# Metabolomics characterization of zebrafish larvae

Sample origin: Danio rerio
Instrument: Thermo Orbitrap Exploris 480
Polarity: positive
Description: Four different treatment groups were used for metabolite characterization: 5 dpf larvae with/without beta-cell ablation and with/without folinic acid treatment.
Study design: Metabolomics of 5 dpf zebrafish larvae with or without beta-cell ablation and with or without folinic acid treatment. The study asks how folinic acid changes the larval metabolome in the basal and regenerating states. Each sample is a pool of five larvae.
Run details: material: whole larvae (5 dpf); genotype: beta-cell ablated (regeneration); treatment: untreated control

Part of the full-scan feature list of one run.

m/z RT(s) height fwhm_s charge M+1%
410.290 174 1.7e5 3 - -
553.200 174 1.6e5 3 - -
230.140 174 1.6e5 5 - -
591.353 174 1.5e5 5 - -
436.306 174 1.4e5 3 - -
626.390 174 1.4e5 3 - -
484.363 174 1.4e5 3 - -
624.385 174 1.4e5 3 - -
232.191 174 1.4e5 4 - -
316.248 174 1.3e5 3 - -
573.303 174 1.3e5 3 - -
638.330 174 1.3e5 3 - -
381.315 174 1.2e5 3 - -
381.277 174 1.2e5 3 - -
510.355 174 1.1e5 3 - -
420.158 174 1.1e5 3 - -
676.419 174 1.1e5 3 - -
261.068 174 1.0e5 3 - -
599.319 174 9.5e4 3 - -
506.159 174 9.2e4 3 - -
564.307 174 8.8e4 3 - -
393.152 175 2.3e5 6 - -
453.351 175 1.1e5 3 - -
304.300 175 2.0e5 4 - -
346.310 175 1.1e5 3 - -
165.051 176 2.2e5 14 - -
850.560 176 1.9e5 16 - -
379.249 176 1.9e5 5 2 23
489.315 176 1.1e5 5 - -
465.286 176 9.8e4 5 - -
511.328 176 9.3e4 4 2 56
577.370 176 8.9e4 5 - -
364.142 176 8.1e4 10 - -
379.361 176 7.7e4 8 - -
284.295 176 7.6e4 11 - -
432.134 177 3.9e5 4 1 23
245.186 177 2.7e5 4 - -
399.246 177 1.7e5 5 2 35
401.262 177 1.6e5 5 2 43
445.288 177 1.4e5 5 2 51
277.158 177 1.2e5 3 - -
382.259 177 9.6e4 5 - -
652.412 177 2.2e5 7 1 31
330.337 177 2.0e5 5 - -
421.260 177 1.7e5 5 2 43
696.439 177 1.6e5 5 - -
191.091 177 1.5e5 14 - -
72.081 177 1.3e5 37 - -
423.275 177 1.3e5 5 2 42
443.273 177 1.1e5 6 - -
740.464 177 9.1e4 5 - -
181.029 177 8.4e4 14 - -
780.459 177 8.0e4 6 - -
564.359 178 4.0e5 9 1 30
608.386 178 3.2e5 8 1 29
692.407 178 1.6e5 7 1 40
317.305 178 1.5e5 14 - -
736.432 178 1.2e5 6 1 35
238.093 178 8.8e4 19 - -
350.121 178 8.6e4 11 - -
334.332 178 7.6e4 10 - -
226.129 179 1.2e5 13 - -
377.233 179 1.1e5 7 2 40
202.144 179 8.3e4 17 - -
648.380 179 2.1e5 9 1 34
197.092 179 2.0e5 11 - -
854.575 179 1.8e5 17 1 44
383.331 179 1.2e5 9 - -
476.307 180 6.8e5 16 1 23
316.212 180 2.5e5 5 - -
89.107 180 1.2e5 24 - -
247.166 180 1.2e5 9 - -
334.059 180 1.2e5 22 - -
881.595 180 1.1e5 21 - -
851.562 180 9.2e4 18 - -
156.077 180 8.8e4 47 - -
746.533 181 4.3e5 18 1 46
302.086 181 2.0e5 17 - -
603.535 181 1.9e5 21 1 43
604.355 181 1.9e5 10 1 31
788.547 181 1.8e5 21 1 49
97.040 181 1.8e5 24 - -
184.133 181 9.8e4 16 - -
263.142 181 2.4e5 4 - -
321.156 181 1.2e5 5 - -
277.138 181 1.1e5 21 - -
560.328 182 1.7e5 15 1 30
297.124 183 9.9e4 19 - -
880.591 183 2.2e5 19 - -
371.228 183 1.3e5 38 - -
274.274 184 3.4e5 10 1 17
387.112 186 1.1e5 17 1 22
629.196 188 4.3e5 16 - -
299.101 188 1.4e5 38 - -
349.183 188 1.1e5 15 - -
419.373 188 1.0e5 15 - -
480.426 188 9.4e4 17 - -
630.194 188 3.4e5 15 1 38
436.400 190 2.1e5 18 - -
472.275 190 8.7e4 40 - -
732.482 190 8.1e4 14 1 49
328.233 190 7.6e4 23 - -
628.195 191 7.8e5 16 - -
327.201 191 3.0e5 37 - -
371.101 191 1.7e5 15 1 32
346.234 191 1.6e5 9 - -
420.405 191 1.0e5 15 1 36
223.064 191 8.5e4 16 - -
870.564 191 8.5e4 14 1 55
375.347 192 7.5e5 16 1 25
392.374 192 7.1e5 17 - -
283.175 192 6.6e5 34 - -
190.064 192 4.4e5 30 - -
305.157 192 1.6e5 25 - -
840.569 192 1.5e5 40 - -
678.471 192 1.3e5 24 1 40
355.070 192 8.9e4 15 - -
546.488 192 8.3e4 28 - -
748.476 192 7.7e4 17 - -
277.105 192 7.7e4 26 - -
397.329 193 1.1e5 15 - -
284.207 194 2.5e5 29 - -
261.131 195 3.3e5 30 1 13
393.377 195 1.7e5 17 - -
116.071 196 9.3e4 42 - -
841.577 196 7.8e4 17 - -
864.575 198 4.3e5 21 - -
270.191 198 1.2e5 24 - -
233.079 198 1.2e5 21 - -
873.584 198 8.4e4 14 - -
240.181 199 5.0e5 25 1 14
804.539 199 1.1e5 14 1 51
284.179 199 9.7e4 31 - -
301.205 199 1.8e5 32 - -
865.579 200 2.4e5 23 - -
177.112 200 1.2e5 29 - -
778.570 200 9.0e4 34 - -
197.127 200 8.0e4 24 - -
226.165 201 2.1e5 23 - -
414.358 201 1.3e5 21 - -
872.580 201 9.7e4 16 - -
898.596 201 2.7e5 14 1 59
454.389 201 1.7e5 15 - -
282.117 201 1.7e5 29 - -
605.551 201 1.6e5 20 - -
443.385 201 1.5e5 19 - -
794.596 201 1.1e5 18 1 51
830.557 201 1.0e5 14 1 42
762.491 201 9.4e4 11 1 49
87.625 201 9.1e4 29 - -
458.807 202 1.2e5 5 2 58
866.578 202 9.8e4 23 - -
247.094 202 9.2e4 42 - -
471.416 202 8.2e4 11 - -
89.071 203 8.5e4 21 - -
129.066 203 1.1e5 22 - -
494.442 203 8.5e4 20 - -
85.076 204 7.3e5 4 - -
124.087 204 7.2e5 3 - -
196.126 204 6.6e5 25 - -
101.071 204 1.8e5 11 - -
108.056 205 6.8e5 42 - -
790.560 205 6.6e5 21 1 48
148.039 205 2.3e5 42 - -
133.086 205 1.3e5 18 - -
664.456 205 1.2e5 20 - -
776.507 205 1.2e5 12 1 47
639.341 205 9.7e4 15 - -
746.570 206 1.2e5 66 - -
143.081 207 8.2e4 22 - -
856.547 207 7.9e4 14 1 61
173.078 208 4.8e5 18 - -
450.416 208 4.7e5 18 1 26
216.087 208 4.1e5 20 - -
89.060 208 2.8e5 21 - -
85.076 208 2.1e5 3 - -
621.311 208 1.7e5 14 - -
203.139 208 1.2e5 16 - -
746.498 208 9.1e4 13 - -
87.625 208 8.3e4 6 - -
433.389 209 2.2e5 17 1 27
638.337 209 2.2e5 18 - -
196.154 209 1.3e5 16 - -
882.608 209 1.0e5 18 1 50
464.386 209 9.9e4 12 - -
800.522 209 9.6e4 14 1 57
666.369 209 9.6e4 16 1 31
792.566 210 9.2e4 17 - -
596.371 210 8.6e4 14 - -
182.139 210 7.6e4 14 - -
318.181 211 1.3e5 25 - -
569.314 211 1.2e5 16 - -
228.179 212 2.6e5 29 - -
622.314 212 7.9e4 18 - -
598.387 212 8.3e4 12 1 36
456.405 213 4.3e5 11 1 29
480.345 213 3.9e5 10 - -
244.081 213 3.1e5 10 1 12
183.149 213 1.6e5 27 - -
146.064 213 1.0e5 49 - -
112.051 213 9.0e4 47 - -
87.625 213 8.2e4 5 - -
590.322 214 1.9e5 13 1 46
267.157 214 1.6e5 7 - -
194.057 214 1.5e5 23 - -
121.076 214 9.9e4 20 - -
185.038 216 1.3e5 18 - -
190.097 216 5.6e5 32 1 10
79.021 216 4.2e5 7 - -
544.339 216 3.7e5 18 1 32
449.802 216 2.0e5 9 2 63
364.100 216 1.6e5 8 1 18
787.669 216 1.5e5 57 - -
184.073 216 1.4e5 18 - -
572.370 216 1.4e5 17 1 34
224.103 216 1.3e5 21 - -
481.349 216 1.2e5 10 - -
236.091 216 1.1e5 6 - -
252.109 216 1.1e5 47 - -
434.807 216 1.0e5 4 2 57
817.651 216 9.0e4 45 - -
791.627 216 8.7e4 91 - -
260.054 216 8.6e4 9 - -
590.382 216 8.5e4 10 1 40
299.160 216 8.0e4 7 - -
186.058 216 7.8e4 53 - -
222.110 217 1.1e5 5 - -
675.676 217 1.0e5 7 1 46
222.112 217 9.9e4 15 - -
548.372 220 4.0e5 10 1 27
79.021 220 3.7e5 10 - -
527.296 220 3.1e5 18 - -
536.371 220 2.1e5 10 - -
466.330 220 2.0e5 9 1 36
784.491 220 1.8e5 17 1 58
222.084 220 1.1e5 15 - -
408.791 220 8.9e4 6 2 43
452.314 220 8.3e4 9 - -
798.565 220 8.1e4 18 1 60
528.308 222 1.2e5 16 1 22
537.374 222 8.6e4 8 - -
421.799 224 8.8e4 8 - -
522.407 224 8.2e4 15 - -
124.087 224 7.8e5 3 - -
85.076 224 7.5e5 3 - -
188.103 224 2.5e5 24 - -
439.301 224 2.4e5 11 1 19
546.355 224 2.2e5 20 1 35
813.684 224 1.7e5 46 - -
756.518 225 7.6e4 12 1 54
579.422 226 2.0e5 14 - -
94.729 226 1.1e5 8 - -
538.387 227 4.1e5 10 1 32
221.092 227 1.4e5 6 - -
875.073 227 8.2e4 11 - -
508.376 227 1.1e5 11 - -
527.380 227 9.7e4 10 - -
578.418 228 6.1e5 13 - -
719.058 228 4.1e5 15 - -
340.047 228 1.5e5 14 - -
721.055 228 1.5e5 14 - -
574.317 228 1.2e5 11 - -
518.322 229 4.8e5 14 1 26
707.076 229 2.2e5 15 - -
177.043 229 2.0e5 14 - -
285.047 229 1.2e5 12 - -
494.359 229 1.0e5 10 - -
874.074 229 1.0e5 10 - -
478.326 229 8.9e4 6 - -
179.040 229 1.8e5 14 - -
338.050 229 1.7e5 15 - -
548.335 229 8.6e4 10 - -
552.403 230 6.0e5 12 1 28
714.065 230 1.9e5 15 - -
803.542 230 1.7e5 35 - -
873.075 230 9.6e4 10 - -
82.053 231 3.8e5 21 - -
94.840 231 9.0e4 8 - -
740.523 231 7.9e4 14 1 70
508.457 231 9.5e4 21 - -
230.248 231 8.4e4 16 - -
508.340 232 7.3e5 12 1 28
506.324 232 9.9e4 12 1 40
336.053 232 9.9e4 14 - -
484.436 232 8.7e4 18 1 39
710.071 232 8.6e4 12 - -
500.277 233 1.2e5 21 - -
212.092 234 1.9e5 11 - -
216.123 234 1.4e5 20 - -
94.840 234 1.1e5 4 - -
481.312 235 2.6e5 10 - -
504.307 236 2.3e5 7 1 27
182.081 236 1.8e5 8 - -
510.391 236 1.4e5 8 1 31
341.305 236 1.2e5 7 - -
424.145 236 9.2e4 8 - -
334.059 236 9.1e4 11 - -
345.087 237 5.0e5 12 1 29
170.118 237 4.5e5 20 - -
606.450 237 3.9e5 9 1 41
463.128 237 3.0e5 16 1 22
580.434 237 1.8e5 7 1 32
478.293 237 1.6e5 11 1 28
222.113 237 1.6e5 22 - -
464.314 237 9.7e4 9 - -
422.807 237 8.7e4 5 - -
139.050 237 5.8e5 12 - -
223.096 237 3.6e5 34 - -
852.597 237 2.6e5 19 - -
94.840 237 1.6e5 4 - -
222.110 237 1.6e5 7 - -
121.040 237 1.1e5 14 - -
299.160 237 9.4e4 7 - -
385.317 237 8.0e4 5 - -
466.330 239 9.5e4 10 - -
214.082 239 8.1e4 14 - -
165.064 239 3.9e5 33 1 9
267.157 239 3.6e5 11 1 10
188.128 239 3.3e5 18 - -
802.538 239 3.3e5 38 - -
476.275 239 9.9e4 7 - -
253.141 239 9.5e4 10 - -
736.527 239 8.9e4 22 - -
314.119 239 8.8e4 23 - -
94.729 240 3.2e5 20 - -
233.149 240 1.2e5 14 - -
358.113 241 2.2e5 35 - -
340.103 241 9.4e4 25 - -
244.081 241 6.5e5 12 1 10
150.055 241 3.4e5 17 - -
234.062 241 2.4e5 35 - -
580.361 241 1.9e5 10 1 39
260.054 241 1.7e5 12 - -
151.061 241 1.4e5 15 - -
468.343 241 8.1e4 9 - -
316.065 242 1.3e5 17 - -
311.110 242 9.8e4 29 - -
97.620 242 9.2e4 7 - -
297.081 244 1.2e5 47 - -
440.314 244 1.0e5 8 - -
177.089 244 8.0e4 18 - -
252.073 246 4.4e5 35 - -
826.594 246 1.2e5 21 - -
874.536 246 1.1e5 17 - -
387.112 246 9.9e4 21 - -
420.405 246 8.2e4 26 1 34
726.507 246 8.1e4 18 1 40
202.180 246 1.8e5 34 - -
243.134 246 1.5e5 18 - -
364.100 246 1.1e5 18 - -
97.731 246 8.9e4 7 - -
83.060 246 8.1e4 38 - -
512.371 247 3.0e5 8 1 29
454.347 248 5.3e5 38 - -
752.522 248 3.7e5 23 - -
194.097 248 2.1e5 19 - -
302.086 248 1.1e5 17 - -
92.948 250 9.8e4 8 - -
753.526 250 1.7e5 23 - -
786.507 250 1.4e5 25 - -
475.326 250 1.1e5 16 - -
858.504 250 8.3e4 20 - -
784.549 251 1.2e5 27 - -
261.127 252 4.2e5 51 - -
407.118 253 1.7e5 18 - -
787.511 253 7.7e4 19 - -
703.215 254 3.0e5 28 - -
866.570 254 2.2e5 27 - -
108.056 254 3.9e5 66 - -
470.370 254 1.4e5 34 - -
455.350 255 9.0e4 34 - -
93.059 255 7.6e4 6 - -
702.214 256 4.6e5 25 - -
704.212 256 2.2e5 25 1 43
89.396 256 9.6e4 8 - -
82.053 257 3.6e5 20 - -
97.620 259 4.3e5 25 - -
675.544 259 3.6e5 26 - -
97.731 259 2.4e5 20 - -
92.948 259 1.7e5 22 - -
192.123 259 1.3e5 17 - -
89.396 259 1.1e5 5 - -
97.618 259 9.5e4 16 - -
93.059 259 8.9e4 9 - -
676.547 262 1.5e5 27 - -
867.573 263 1.5e5 24 - -
878.458 263 8.2e4 22 - -
762.544 263 3.9e5 31 1 60
258.060 263 3.1e5 27 1 14
262.130 263 1.7e5 29 - -
236.057 264 1.5e5 13 - -
89.396 264 1.4e5 3 - -
225.049 264 1.2e5 82 - -
345.075 264 1.1e5 35 - -
614.176 264 1.0e5 19 - -
277.104 265 9.0e4 20 - -
118.061 267 1.2e5 12 - -
531.170 267 4.4e5 18 1 25
236.062 267 3.9e5 26 - -
296.077 267 2.7e5 23 - -
